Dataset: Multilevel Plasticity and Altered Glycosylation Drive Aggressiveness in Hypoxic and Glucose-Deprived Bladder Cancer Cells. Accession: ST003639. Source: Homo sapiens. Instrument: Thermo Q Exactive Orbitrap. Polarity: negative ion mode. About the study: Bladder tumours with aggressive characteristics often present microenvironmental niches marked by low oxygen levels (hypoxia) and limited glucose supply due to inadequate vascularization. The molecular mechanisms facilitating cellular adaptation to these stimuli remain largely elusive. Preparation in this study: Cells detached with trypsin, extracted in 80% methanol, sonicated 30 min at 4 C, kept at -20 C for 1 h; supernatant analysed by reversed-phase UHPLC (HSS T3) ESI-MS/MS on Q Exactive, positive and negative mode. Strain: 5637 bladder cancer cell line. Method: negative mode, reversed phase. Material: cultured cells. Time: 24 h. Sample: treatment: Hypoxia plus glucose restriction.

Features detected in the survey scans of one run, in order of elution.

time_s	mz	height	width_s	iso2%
314	552.258	3.5e5	8	-
314	187.852	1.1e5	241	-
314	536.231	1.0e5	5	-
314	199.894	6.8e4	14	-
314	332.796	6.7e4	35	-
314	187.929	6.3e4	12	-
316	188.895	2.5e5	277	-
316	213.917	1.3e5	241	-
316	217.878	1.3e5	275	-
316	169.887	8.0e4	38	-
316	351.219	7.2e4	5	-
316	172.142	7.1e4	12	-
316	226.928	6.1e4	13	-
317	123.946	2.6e5	355	-
317	174.829	9.8e4	103	-
317	176.969	8.1e4	41	-
317	195.939	7.7e4	51	-
317	123.008	7.0e4	10	-
318	166.051	2.9e5	9	-
318	315.183	2.7e5	7	-
318	225.909	1.2e5	265	-
318	207.051	1.1e5	492	-
318	211.134	1.1e5	27	-
318	187.869	9.2e4	21	-
318	165.939	8.9e4	97	-
318	144.111	6.7e4	13	-
318	119.938	5.8e4	6	-
320	176.960	1.7e5	209	-
320	161.884	1.1e5	182	-
320	308.886	9.0e4	132	-
320	464.824	6.7e4	7	-
321	174.963	1.1e5	134	-
321	146.944	9.3e4	126	-
321	226.945	8.0e4	38	-
321	221.843	8.0e4	39	-
321	174.933	7.7e4	13	-
321	267.922	6.9e4	7	-
322	174.948	1.3e5	21	-
322	315.806	9.0e4	221	-
322	190.919	6.0e4	35	-
323	216.884	1.5e5	210	-
323	322.892	1.1e5	202	-
323	191.035	1.0e5	493	-
323	187.868	9.3e4	139	-
323	187.942	8.3e4	63	-
323	157.863	7.8e4	9	-
323	156.030	7.1e4	17	-
325	243.161	3.6e5	8	-
325	373.098	3.4e5	14	-
325	151.904	1.6e5	255	-
325	240.856	1.1e5	8	-
325	184.950	1.1e5	59	-
325	178.924	9.7e4	141	-
325	149.887	7.5e4	14	-
325	129.019	7.3e4	48	-
326	138.906	5.2e5	317	-
326	536.230	4.7e5	8	-
326	195.894	4.5e5	147	-
326	129.975	3.9e5	392	-
326	940.532	3.3e5	6	-
326	730.126	3.2e5	8	-
326	574.166	3.1e5	9	-
326	620.171	3.0e5	9	-
326	572.245	2.8e5	9	-
326	292.898	2.8e5	12	-
326	913.513	2.7e5	5	-
326	536.284	2.7e5	9	-
326	162.931	2.5e5	360	-
326	590.256	2.3e5	8	-
326	205.923	2.3e5	250	-
326	238.859	2.0e5	12	-
326	267.875	1.6e5	17	-
326	168.875	1.5e5	61	-
326	680.184	1.4e5	6	-
326	1023.468	1.4e5	5	-
326	92.919	1.4e5	43	-
326	915.512	1.3e5	5	-
326	288.807	1.3e5	33	-
326	178.904	1.3e5	296	-
326	134.874	1.2e5	252	-
326	744.188	1.1e5	6	-
326	704.125	1.1e5	5	-
326	161.933	1.0e5	191	-
326	747.117	9.6e4	6	-
326	134.914	9.4e4	13	-
326	108.988	9.1e4	12	-
326	183.004	8.6e4	9	-
326	121.906	8.3e4	110	-
326	159.066	6.1e4	8	-
327	265.878	5.2e5	12	-
327	714.154	4.4e5	9	-
327	125.898	4.2e5	257	-
327	528.296	3.2e5	8	-
327	604.199	3.1e5	8	-
327	652.183	2.8e5	9	-
327	145.862	2.6e5	260	-
327	542.228	2.4e5	8	-
327	139.872	2.2e5	40	-
327	130.874	2.0e5	12	-
327	556.200	1.9e5	8	-
327	569.250	1.8e5	9	-
327	143.909	1.8e5	180	-
327	682.217	1.7e5	6	-
327	199.170	1.6e5	10	-
327	698.177	1.4e5	9	-
327	154.974	1.3e5	9	-
327	731.145	1.3e5	8	-
327	118.965	1.1e5	344	-
327	124.885	1.1e5	38	-
327	358.974	1.0e5	123	-
327	544.249	9.6e4	5	-
327	178.991	7.8e4	6	-
327	372.989	7.4e4	17	-
329	161.875	4.1e5	260	-
329	230.987	3.4e5	9	-
329	484.201	3.1e5	6	-
329	179.922	2.5e5	245	-
329	202.961	1.9e5	51	-
329	329.030	1.5e5	5	-
329	591.157	1.5e5	8	-
329	582.200	1.4e5	6	-
329	150.920	1.4e5	199	-
329	189.849	8.7e4	65	-
330	270.208	3.8e5	8	-
330	198.890	2.6e5	283	-
330	223.029	2.3e5	9	-
330	357.979	2.3e5	8	-
330	327.035	1.9e5	5	-
330	405.013	1.7e5	5	-
330	196.926	1.3e5	292	-
330	340.989	1.2e5	5	-
330	240.059	1.2e5	5	-
330	174.969	1.2e5	14	-
330	296.983	1.0e5	16	-
330	189.872	8.2e4	6	-
330	193.911	7.9e4	59	-
330	147.014	7.8e4	20	-
331	166.891	2.0e5	219	-
331	189.865	1.6e5	207	-
331	243.899	1.0e5	26	-
331	120.898	8.7e4	178	-
333	219.051	2.0e5	418	-
333	227.202	6.9e4	22	-
334	278.902	8.3e4	14	-
334	122.987	7.5e4	28	-
334	119.938	5.7e4	13	-
335	380.867	1.3e5	30	-
335	357.827	1.2e5	67	-
335	308.886	9.1e4	62	-
335	185.082	8.7e4	5	-
335	267.849	7.9e4	170	-
335	370.840	7.4e4	17	-
335	328.837	6.3e4	34	-
337	253.145	3.1e5	8	-
337	454.822	1.1e5	62	-
337	384.848	8.7e4	62	-
337	256.839	5.8e4	8	-
338	176.961	1.7e5	29	-
338	255.161	1.6e5	10	-
338	197.020	1.5e5	8	-
338	161.884	1.3e5	137	-
338	243.904	9.6e4	20	-
338	267.899	8.7e4	22	-
338	464.824	7.2e4	41	-
338	387.843	7.2e4	13	-
339	140.985	4.4e5	502	-
339	176.952	1.3e5	366	-
339	128.959	1.0e5	460	-
339	405.865	9.4e4	61	-
339	305.911	9.1e4	12	-
339	241.218	8.0e4	13	-
339	296.884	7.9e4	13	-
339	318.907	7.8e4	62	-
339	534.807	7.5e4	58	-
339	321.874	6.8e4	10	-
339	269.937	6.4e4	14	-
339	161.948	5.9e4	10	-
339	422.851	5.6e4	10	-
340	327.849	2.3e5	67	-
340	295.156	1.5e5	5	-
340	403.833	1.1e5	62	-
340	281.856	8.7e4	61	-
340	322.892	8.2e4	58	-
340	99.008	6.6e4	12	-
342	94.994	1.4e5	8	-
342	483.808	1.0e5	63	-
342	449.849	1.0e5	61	-
342	174.933	7.5e4	11	-
343	184.876	1.9e5	329	-
343	102.922	1.7e5	350	-
343	214.890	1.2e5	25	-
343	308.908	7.0e4	16	-
344	174.948	1.4e5	51	-
344	195.939	9.2e4	168	-
344	337.893	8.7e4	66	-
344	296.831	5.9e4	17	-
344	215.869	5.8e4	24	-
346	122.032	7.5e4	29	-
346	316.870	7.0e4	33	-
346	324.880	6.9e4	64	-
346	174.894	6.3e4	16	-
346	362.876	6.2e4	38	-
346	151.986	6.1e4	9	-
347	333.208	2.0e5	7	-
347	215.165	1.6e5	9	-
347	440.817	1.3e5	61	-
347	276.898	1.0e5	64	-
347	213.150	9.4e4	56	-
347	438.823	8.7e4	55	-
347	180.913	8.0e4	99	-
347	369.843	7.5e4	32	-
347	207.837	7.4e4	45	-
347	218.881	7.2e4	9	-
347	310.903	7.2e4	78	-
347	222.864	5.3e4	16	-
348	289.039	3.3e5	8	-
348	251.166	2.3e5	9	-
348	418.997	1.7e5	7	-
348	378.846	1.0e5	59	-
348	225.150	8.7e4	7	-
348	403.025	8.4e4	5	-
348	283.876	8.0e4	95	-
348	185.155	7.0e4	34	-
348	272.960	6.9e4	58	-
350	273.067	3.5e5	8	-
350	288.042	6.5e4	5	-
350	313.822	5.7e4	11	-
351	161.045	1.0e5	370	-
351	289.939	9.7e4	158	-
351	192.950	8.8e4	188	-
351	311.859	6.1e4	16	-
351	240.830	5.4e4	12	-
352	264.875	7.8e4	41	-
352	254.942	7.7e4	46	-
352	148.942	6.6e4	13	-
352	130.965	5.8e4	13	-
354	279.161	1.0e5	8	-
354	216.885	9.2e4	28	-
354	190.935	8.0e4	120	-
354	306.860	7.6e4	62	-
354	180.862	5.6e4	13	-
355	159.979	3.7e5	385	-
355	326.852	9.6e4	150	-
355	117.055	8.5e4	292	-
355	326.905	6.3e4	34	-
355	451.862	6.2e4	20	-
356	241.145	3.3e5	12	-
356	311.871	7.8e4	38	-
356	344.863	7.1e4	13	-
356	202.009	7.1e4	12	-
358	309.172	1.6e5	9	-
358	155.026	1.6e5	387	-
358	125.024	6.0e4	20	-
358	192.910	5.8e4	16	-
359	313.214	2.1e5	7	-
359	201.150	1.2e5	18	-
359	392.850	6.7e4	24	-
360	199.134	1.7e5	11	-
360	277.916	9.2e4	99	-
360	176.906	6.9e4	61	-
360	173.957	6.4e4	17	-
360	182.905	5.5e4	8	-
360	218.882	5.1e4	12	-
361	257.177	1.6e5	8	-
361	144.959	5.7e4	20	-
363	176.961	1.9e5	51	-
363	389.893	7.2e4	50	-
363	306.774	7.0e4	41	-
363	311.859	6.6e4	12	-
363	305.911	6.3e4	8	-
363	256.839	6.0e4	25	-
364	255.161	9.5e4	9	-
364	204.967	5.9e4	9	-
364	185.082	5.8e4	17	-
365	174.964	1.1e5	123	-
365	253.145	9.2e4	8	-
365	451.863	7.1e4	21	-
367	338.895	1.1e5	33	-
367	438.858	9.6e4	61	-
367	103.039	7.3e4	256	-
368	239.129	2.9e5	8	-
368	214.891	1.1e5	37	-
368	467.836	1.1e5	62	-
368	290.935	1.0e5	155	-
368	227.202	9.7e4	18	-
368	114.001	6.9e4	22	-
368	188.972	5.6e4	13	-
368	356.977	5.4e4	9	-
369	183.914	1.9e5	444	-
369	292.892	1.4e5	88	-
369	518.833	8.1e4	58	-
372	131.071	9.4e4	275	-
372	242.916	7.2e4	21	-
372	288.807	6.0e4	7	-
373	324.865	1.5e5	66	-
373	267.161	1.1e5	25	-
373	132.991	7.2e4	41	-
373	308.771	6.7e4	11	-
373	482.812	6.2e4	9	-
375	336.881	2.4e5	157	-
375	148.967	2.1e5	183	-
375	176.961	1.7e5	41	-
375	309.172	1.7e5	12	-
375	308.908	7.8e4	37	-
375	502.860	6.4e4	16	-
375	371.870	6.2e4	13	-
375	469.799	5.9e4	11	-
376	322.918	9.8e4	169	-
376	329.846	9.2e4	57	-
376	129.019	5.8e4	41	-
376	344.958	5.7e4	13	-
376	148.942	5.5e4	17	-
377	202.009	2.1e5	9	-
377	136.932	1.6e5	386	-
377	171.066	7.8e4	303	-
377	238.859	6.5e4	9	-
379	232.915	1.1e5	399	-
379	213.150	9.4e4	12	-
379	353.871	7.9e4	24	-
379	173.957	5.6e4	26	-
379	245.895	5.4e4	16	-
380	237.887	4.8e5	126	-
380	192.959	4.1e5	356	-
380	135.912	2.3e5	431	-
380	224.166	1.1e5	5	-
380	114.933	7.2e4	32	-
380	328.837	5.3e4	15	-
381	220.896	3.2e5	197	-
381	290.894	1.5e5	254	-
381	512.301	1.5e5	7	-
381	222.900	8.3e4	149	-
381	375.817	7.8e4	61	-
381	387.878	5.9e4	29	-
381	305.910	5.5e4	14	-
383	159.886	2.3e5	137	-
383	353.896	5.6e4	11	-
384	387.860	1.1e5	63	-
384	274.892	1.0e5	109	-
384	296.884	8.2e4	41	-
385	148.949	3.2e5	398	-
385	97.011	1.7e5	462	-
385	343.214	1.4e5	7	-
385	360.841	1.0e5	109	-
385	316.870	7.3e4	20	-
387	101.951	2.4e5	372	-
387	372.903	1.9e5	182	-
387	226.971	1.3e5	186	-
387	253.218	9.4e4	9	-
387	199.170	6.2e4	13	-
387	311.859	6.2e4	63	-
387	192.910	5.6e4	13	-
388	211.134	3.6e5	9	-
388	201.150	1.3e5	8	-
388	418.896	9.7e4	154	-
388	356.925	6.1e4	33	-
389	235.171	1.5e5	11	-
389	257.998	1.0e5	8	-
389	229.181	8.2e4	9	-
389	148.970	6.5e4	9	-
389	193.959	6.1e4	9	-
389	146.024	6.0e4	29	-
391	195.139	4.5e5	7	-
391	75.008	7.7e4	181	-
391	142.868	7.6e4	139	-
392	239.914	1.7e5	186	-
392	226.966	1.2e5	444	-
392	369.873	1.2e5	168	-
392	227.166	1.1e5	21	-
392	447.136	1.0e5	7	-
392	176.969	9.0e4	181	-
392	372.990	7.6e4	59	-
392	174.894	6.8e4	16	-
393	182.885	8.0e4	100	-
393	208.872	7.4e4	139	-
395	512.301	4.2e5	7	-
395	193.877	1.9e5	205	-
395	211.947	6.2e4	22	-
396	433.013	5.5e5	8	-
396	337.035	3.9e5	8	-
396	353.037	3.4e5	8	-
396	450.003	1.8e5	8	-
396	482.996	1.5e5	5	-
396	422.984	1.4e5	7	-
396	449.175	1.3e5	5	-
396	279.050	8.9e4	5	-
396	295.023	7.4e4	5	-
396	175.873	5.9e4	29	-
396	171.888	5.7e4	41	-
396	136.062	5.6e4	8	-
397	310.016	5.2e5	8	-
397	302.058	4.8e5	8	-
397	320.045	4.1e5	8	-
397	417.041	4.0e5	8	-
397	304.072	3.9e5	8	-
397	271.105	3.8e5	8	-
397	277.053	2.8e5	8	-
397	293.026	2.7e5	7	-
397	282.997	2.5e5	5	-
397	355.070	2.4e5	8	-
397	371.042	1.8e5	7	-
